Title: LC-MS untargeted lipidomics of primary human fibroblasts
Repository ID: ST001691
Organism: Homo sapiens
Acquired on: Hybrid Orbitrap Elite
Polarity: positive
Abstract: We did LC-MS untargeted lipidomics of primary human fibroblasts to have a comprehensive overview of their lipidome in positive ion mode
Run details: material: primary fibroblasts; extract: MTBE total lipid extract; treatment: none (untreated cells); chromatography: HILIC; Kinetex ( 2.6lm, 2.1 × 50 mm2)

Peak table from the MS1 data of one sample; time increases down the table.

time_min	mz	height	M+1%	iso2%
0.49	360.238	3.9e3	-	-
0.50	313.127	6.6e3	-	-
0.50	554.442	6.2e3	-	-
0.50	838.786	6.2e3	-	-
0.50	360.113	6.1e3	-	-
0.50	766.692	3.5e3	-	-
0.51	217.107	1.2e4	-	-
0.51	614.426	8.4e3	-	-
0.51	228.269	7.4e3	-	-
0.51	512.358	7.0e3	-	-
0.51	234.134	5.7e3	-	-
0.51	846.755	5.5e3	-	-
0.51	279.232	5.4e3	-	-
0.51	654.458	4.9e3	-	-
0.53	269.211	7.7e3	-	-
0.53	393.291	6.3e3	-	-
0.53	451.789	5.8e3	-	-
0.53	443.356	5.2e3	-	-
0.54	327.253	9.2e3	-	-
0.54	495.814	7.7e3	-	-
0.54	259.191	6.7e3	-	-
0.54	530.405	6.6e3	-	-
0.54	280.264	5.8e3	-	-
0.54	851.790	5.7e3	-	-
0.54	907.260	5.6e3	-	-
0.54	236.165	4.8e3	-	-
0.54	582.593	4.7e3	-	-
0.54	484.384	4.6e3	-	-
0.54	314.269	3.9e3	-	-
0.56	352.306	6.9e3	-	-
0.56	325.220	6.7e3	-	-
0.56	458.311	6.5e3	-	-
0.56	582.207	4.5e3	-	-
0.56	363.310	3.8e3	-	-
0.57	207.159	7.3e3	-	-
0.57	262.253	7.2e3	-	-
0.57	516.353	6.4e3	-	-
0.57	384.296	6.1e3	-	-
0.57	360.170	4.4e3	-	-
0.58	554.405	7.7e3	-	-
